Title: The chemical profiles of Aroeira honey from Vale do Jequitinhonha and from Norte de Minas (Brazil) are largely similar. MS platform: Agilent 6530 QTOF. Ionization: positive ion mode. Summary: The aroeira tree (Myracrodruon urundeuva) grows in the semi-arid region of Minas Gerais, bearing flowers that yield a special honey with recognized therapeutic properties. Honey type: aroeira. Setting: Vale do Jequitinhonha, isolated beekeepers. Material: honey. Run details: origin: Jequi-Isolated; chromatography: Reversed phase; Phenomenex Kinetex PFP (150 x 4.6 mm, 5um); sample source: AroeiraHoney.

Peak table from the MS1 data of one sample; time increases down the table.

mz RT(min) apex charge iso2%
123.098 7.81 1.1e3 - -
310.128 7.82 2.1e3 - -
188.107 7.82 2.1e3 - -
152.981 7.82 1.3e3 - -
140.957 7.83 1.1e3 - -
234.114 7.84 1.3e3 - -
380.167 7.84 1.2e3 - -
116.071 7.84 1.2e3 - -
257.094 7.85 1.9e3 - -
289.092 7.85 1.6e3 - -
105.035 7.85 1.4e3 - -
109.102 7.85 1.2e3 - -
443.061 7.86 1.4e3 - -
108.081 7.86 1.3e3 - -
158.061 7.87 3.8e3 - -
118.087 7.87 3.1e3 - -
175.086 7.87 3.0e3 - -
441.062 7.87 2.7e3 - -
100.957 7.88 2.3e3 - -
275.111 7.88 2.2e3 - -
320.131 7.88 1.9e3 - -
244.097 7.88 1.5e3 - -
363.119 7.89 2.2e3 - -
310.126 7.90 2.3e3 - -
186.149 7.91 1.6e3 - -
225.110 7.92 3.3e3 - -
262.109 7.92 1.2e3 - -
146.061 7.93 2.4e3 - -
231.121 7.94 2.9e3 - -
530.154 7.94 1.2e3 - -
303.142 7.94 1.2e3 - -
479.167 7.95 2.9e3 1 -
343.135 7.95 1.5e3 - -
387.162 7.96 4.9e3 1 -
122.038 7.96 1.2e3 - -
371.168 7.96 3.8e3 - -
280.049 7.96 2.0e3 - -
285.993 7.96 1.7e3 - -
499.194 7.96 1.5e3 - -
241.061 7.96 1.1e3 - -
368.105 7.96 1.1e3 - -
234.044 7.97 5.1e3 1 -
120.057 7.97 5.1e3 - -
119.049 7.97 3.4e3 - -
218.079 7.97 3.2e3 - -
117.058 7.97 3.2e3 - -
429.135 7.97 2.6e3 - -
521.180 7.97 1.9e3 - -
149.084 7.97 1.7e3 - -
365.105 7.97 1.6e3 - -
332.021 7.97 1.2e3 - -
359.123 7.98 4.7e3 - -
149.059 7.98 3.1e3 - -
107.073 7.98 3.0e3 - -
152.079 7.98 2.9e3 - -
501.159 7.98 2.0e3 - -
376.083 7.98 1.7e3 - -
147.044 7.98 1.6e3 - -
391.208 7.99 1.6e3 - -
144.081 7.99 1.4e3 - -
485.128 7.99 1.1e3 - -
323.160 8.00 4.3e3 - -
135.045 8.00 2.7e3 - -
141.003 8.00 1.3e3 - -
350.137 8.00 1.1e3 - -
185.108 8.00 1.1e3 - -
310.128 8.01 3.4e3 - -
305.149 8.01 2.0e3 - -
254.093 8.01 5.3e3 - -
160.112 8.01 1.2e3 - -
314.160 8.02 1.8e3 - -
143.034 8.02 1.3e3 - -
112.956 8.03 2.1e3 - -
289.088 8.03 1.4e3 - -
334.109 8.03 1.1e3 - -
438.224 8.04 2.3e3 - -
165.054 8.04 2.0e3 - -
281.104 8.04 1.6e3 - -
309.097 8.05 5.1e3 1 -
191.003 8.05 1.9e3 - -
296.149 8.05 1.7e3 - -
253.098 8.05 1.6e3 - -
228.102 8.05 1.3e3 - -
275.111 8.05 1.2e3 - -
529.202 8.06 4.6e3 - -
114.092 8.06 4.0e3 - -
127.039 8.06 2.0e3 - -
170.996 8.06 1.2e3 - -
368.104 8.07 3.2e3 - -
167.037 8.07 1.4e3 - -
387.117 8.07 1.2e3 - -
383.073 8.07 1.2e3 - -
258.076 8.07 2.2e3 - -
218.996 8.07 1.4e3 - -
295.128 8.08 2.8e3 - -
178.087 8.10 4.4e3 - -
338.144 8.10 2.5e3 - -
238.109 8.10 2.1e3 - -
122.055 8.10 1.3e3 - -
132.081 8.11 5.4e3 - -
351.081 8.11 1.7e3 - -
104.050 8.11 1.3e3 - -
223.059 8.12 2.2e3 - -
336.215 8.12 1.8e3 - -
393.223 8.12 1.4e3 - -
323.072 8.12 1.3e3 - -
246.105 8.12 1.1e3 - -
303.138 8.12 1.5e3 - -
259.109 8.12 1.2e3 - -
365.137 8.12 1.1e3 - -
227.125 8.13 3.1e3 - -
347.123 8.13 1.5e3 1 -
390.184 8.13 1.4e3 - -
245.100 8.14 5.5e3 - -
331.131 8.14 4.8e3 1 16
242.092 8.14 2.1e3 - -
150.127 8.15 2.0e3 - -
221.073 8.15 1.4e3 - -
128.143 8.15 1.2e3 - -
320.187 8.16 2.8e3 - -
266.139 8.17 5.0e3 1 -
135.081 8.17 4.0e3 - -
105.070 8.17 3.9e3 - -
320.184 8.17 2.7e3 - -
356.135 8.17 2.2e3 - -
273.124 8.17 1.9e3 - -
170.997 8.17 1.7e3 - -
161.066 8.17 1.6e3 - -
509.176 8.17 1.4e3 - -
350.124 8.17 1.8e3 - -
165.055 8.18 1.7e3 - -
121.029 8.19 4.1e3 - -
297.240 8.19 3.2e3 - -
138.965 8.19 1.3e3 - -
579.293 8.19 1.2e3 - -
315.157 8.20 2.4e3 - -
273.185 8.20 1.5e3 - -
287.105 8.20 1.1e3 - -
565.274 8.20 1.1e3 - -
307.177 8.21 4.0e3 - -
381.145 8.21 3.0e3 1 -
105.034 8.21 1.7e3 - -
167.033 8.21 1.1e3 - -
371.168 8.22 5.2e3 1 -
451.171 8.23 4.1e3 1 -
279.135 8.23 2.8e3 - -
150.091 8.23 1.3e3 - -
194.117 8.23 1.1e3 - -
322.146 8.23 1.1e3 - -
313.178 8.23 1.1e3 - -
225.110 8.23 5.4e3 1 -
347.125 8.24 3.7e3 1 -
227.125 8.24 1.6e3 - -
943.994 8.24 1.5e3 - -
116.931 8.24 1.5e3 - -
129.104 8.24 1.4e3 - -
134.893 8.24 1.2e3 - -
463.167 8.24 1.2e3 - -
303.136 8.25 4.1e3 - -
276.124 8.26 3.0e3 - -
353.303 8.26 1.4e3 - -
183.101 8.26 1.3e3 - -
121.099 8.26 1.2e3 - -
162.111 8.26 1.1e3 - -
218.066 8.27 2.4e3 - -
198.092 8.27 1.7e3 - -
156.080 8.27 1.3e3 - -
140.959 8.27 1.1e3 - -
165.066 8.28 5.2e3 - -
331.130 8.28 4.3e3 - -
441.803 8.28 1.4e3 - -
144.981 8.28 1.2e3 - -
304.136 8.28 1.2e3 - -
146.060 8.28 4.6e3 1 -
321.145 8.28 4.5e3 - -
174.077 8.28 1.7e3 - -
145.084 8.28 1.6e3 - -
107.086 8.28 1.1e3 - -
211.087 8.29 4.8e3 1 -
411.114 8.29 1.6e3 - -
259.080 8.29 1.3e3 - -
294.134 8.29 1.2e3 - -
398.182 8.30 2.2e3 - -
185.109 8.30 2.1e3 - -
123.098 8.30 1.4e3 - -
205.096 8.30 1.3e3 - -
351.091 8.30 1.1e3 - -
135.045 8.31 1.9e3 - -
290.115 8.31 1.6e3 - -
127.037 8.31 1.3e3 - -
422.226 8.32 1.2e3 - -
216.978 8.32 1.2e3 - -
108.080 8.32 1.1e3 - -
249.123 8.33 1.7e3 - -
167.034 8.33 1.4e3 - -
279.160 8.34 2.1e3 - -
410.136 8.34 1.9e3 - -
315.157 8.34 1.8e3 - -
325.273 8.34 1.3e3 - -
106.065 8.34 5.1e3 - -
161.060 8.34 2.1e3 - -
112.956 8.34 1.8e3 - -
329.114 8.34 1.6e3 - -
315.154 8.34 1.4e3 - -
279.133 8.36 1.7e3 - -
387.156 8.36 1.3e3 - -
325.167 8.37 1.2e3 - -
223.097 8.37 1.1e3 - -
232.134 8.38 4.4e3 - -
109.065 8.38 2.0e3 - -
141.960 8.38 1.7e3 - -
451.170 8.38 1.4e3 - -
231.124 8.38 1.2e3 - -
304.130 8.39 3.5e3 - -
174.075 8.39 1.5e3 - -
267.119 8.39 2.2e3 - -
244.942 8.39 1.8e3 - -
405.166 8.39 1.7e3 1 -
276.121 8.39 1.4e3 - -
283.106 8.39 1.2e3 - -
463.171 8.41 4.5e3 1 -
327.134 8.41 1.2e3 - -
355.187 8.42 3.9e3 - -
199.086 8.44 2.1e3 - -
321.134 8.44 2.0e3 - -
283.176 8.44 1.9e3 - -
289.095 8.44 1.7e3 - -
167.034 8.44 1.4e3 - -
139.111 8.44 1.2e3 - -
109.102 8.45 1.6e3 - -
134.893 8.45 1.3e3 - -
499.143 8.46 2.0e3 - -
135.045 8.46 1.9e3 - -
167.108 8.46 1.2e3 - -
144.102 8.46 1.1e3 - -
304.121 8.47 3.1e3 - -
376.101 8.47 1.7e3 - -
264.125 8.47 1.4e3 - -
365.110 8.47 1.3e3 - -
389.135 8.47 1.1e3 - -
129.102 8.48 1.7e3 - -
137.964 8.48 1.4e3 - -
186.150 8.48 1.3e3 - -
445.797 8.49 1.8e3 - -
283.110 8.49 1.4e3 - -
126.967 8.49 1.4e3 - -
380.169 8.49 1.2e3 - -
333.142 8.50 1.2e3 - -
230.102 8.50 1.1e3 - -
362.160 8.50 2.1e3 - -
217.105 8.50 1.5e3 - -
507.268 8.50 1.5e3 1 -
127.073 8.50 1.4e3 - -
310.126 8.50 1.2e3 - -
287.111 8.51 3.2e3 - -
381.146 8.51 2.7e3 - -
211.087 8.51 2.7e3 - -
294.135 8.51 1.5e3 - -
389.178 8.52 4.0e3 - -
273.183 8.52 1.2e3 - -
382.144 8.52 1.2e3 - -
325.119 8.53 3.2e3 1 -
342.154 8.53 2.3e3 - -
337.138 8.53 1.5e3 - -
120.953 8.53 1.3e3 - -
152.980 8.53 1.2e3 - -
171.056 8.54 2.2e3 - -
210.112 8.54 1.4e3 - -
152.902 8.54 1.3e3 - -
171.092 8.54 1.2e3 - -
113.964 8.55 2.1e3 - -
241.096 8.55 1.6e3 - -
320.185 8.55 1.3e3 1 -
324.146 8.55 4.5e3 1 -
169.075 8.55 4.0e3 - -
128.049 8.55 1.5e3 - -
479.167 8.58 2.8e3 1 -
162.113 8.58 1.1e3 - -
161.107 8.59 3.7e3 - -
135.081 8.59 1.5e3 - -
275.049 8.60 2.5e3 - -
127.053 8.60 1.8e3 - -
475.137 8.60 1.2e3 - -
111.045 8.60 1.2e3 - -
341.021 8.60 1.2e3 - -
447.134 8.61 4.0e3 1 -
116.059 8.61 2.3e3 - -
294.994 8.61 1.5e3 - -
469.120 8.61 1.2e3 - -
158.086 8.61 1.1e3 - -
141.056 8.61 1.1e3 - -
289.119 8.61 5.2e3 - -
375.156 8.61 3.4e3 - -
425.143 8.61 3.0e3 - -
161.104 8.61 2.7e3 - -
311.105 8.61 2.2e3 - -
387.150 8.61 1.9e3 - -
158.059 8.61 1.7e3 - -
321.145 8.61 1.6e3 - -
435.172 8.61 1.5e3 - -
290.118 8.61 1.3e3 - -
147.098 8.61 1.2e3 - -
533.217 8.61 1.1e3 - -
465.186 8.62 4.0e3 1 -
429.168 8.62 3.4e3 1 -
103.054 8.62 1.8e3 - -
449.191 8.62 1.3e3 - -
533.225 8.63 1.3e3 - -
180.103 8.63 1.2e3 - -
244.097 8.64 1.4e3 - -
247.108 8.64 1.4e3 - -
297.030 8.64 1.2e3 - -
319.130 8.65 2.2e3 - -
292.119 8.65 1.2e3 - -
230.083 8.65 1.1e3 - -
353.122 8.66 3.5e3 - -
128.951 8.66 3.3e3 - -
429.210 8.66 2.3e3 - -
176.070 8.66 1.3e3 - -
245.097 8.66 1.2e3 - -
347.124 8.66 5.0e3 1 -
329.115 8.66 1.1e3 - -
431.181 8.67 4.4e3 - -
325.269 8.67 1.3e3 - -
287.105 8.68 3.8e3 1 -
280.145 8.68 2.2e3 - -
325.135 8.68 2.0e3 - -
297.239 8.68 1.9e3 - -
297.088 8.68 1.4e3 - -
320.146 8.68 1.1e3 - -
303.143 8.69 1.5e3 - -
279.160 8.69 1.4e3 - -
405.166 8.70 4.4e3 - -
432.185 8.70 1.3e3 - -
141.958 8.70 1.2e3 - -
166.087 8.71 1.1e3 - -
275.147 8.71 5.3e3 - -
256.108 8.71 2.9e3 - -
304.130 8.72 2.1e3 - -
265.025 8.72 1.7e3 - -
129.102 8.72 1.3e3 - -
286.121 8.72 1.3e3 - -
142.051 8.72 1.1e3 - -
310.129 8.72 1.1e3 - -
320.186 8.73 1.6e3 - -
351.152 8.74 1.2e3 - -
211.087 8.75 4.9e3 1 -
198.078 8.75 1.8e3 - -
260.111 8.75 1.6e3 - -
271.109 8.77 4.2e3 - -
138.964 8.77 1.1e3 - -
263.139 8.77 2.0e3 - -
513.160 8.78 1.3e3 - -
216.981 8.78 1.2e3 - -
266.130 8.79 3.5e3 - -
499.142 8.79 3.1e3 - -
318.117 8.79 2.8e3 - -
376.101 8.79 1.8e3 - -
348.127 8.79 1.3e3 - -
246.151 8.79 1.2e3 - -
301.201 8.79 1.1e3 - -
217.107 8.80 1.1e3 - -
151.111 8.81 1.3e3 - -
123.117 8.81 1.2e3 - -
149.056 8.82 2.3e3 - -
161.060 8.82 1.8e3 - -
107.073 8.82 3.1e3 - -
329.172 8.82 2.9e3 - -
297.241 8.82 2.7e3 - -
109.101 8.82 2.4e3 - -
393.298 8.83 2.8e3 1 -
465.186 8.83 2.5e3 1 -
315.156 8.83 2.2e3 - -
365.130 8.83 2.1e3 - -
123.099 8.83 1.7e3 - -
305.158 8.83 1.6e3 - -
126.967 8.83 1.5e3 - -
223.001 8.84 2.4e3 - -
238.979 8.84 2.4e3 - -
422.230 8.84 1.6e3 - -
310.141 8.84 1.1e3 - -
155.155 8.85 2.8e3 - -
387.147 8.85 2.4e3 - -
243.001 8.85 1.4e3 - -
343.138 8.85 1.4e3 - -
225.035 8.86 3.3e3 - -
118.981 8.86 3.3e3 - -
207.031 8.86 2.5e3 - -
307.150 8.86 1.6e3 - -
349.099 8.86 1.6e3 - -
303.012 8.86 1.4e3 - -
136.112 8.86 1.4e3 - -
681.221 8.86 1.3e3 - -
281.029 8.86 1.3e3 - -
411.162 8.86 1.1e3 - -
403.154 8.86 1.1e3 - -
254.951 8.87 4.3e3 - -
431.070 8.87 3.9e3 - -
193.016 8.87 2.6e3 - -
538.140 8.87 2.0e3 1 -
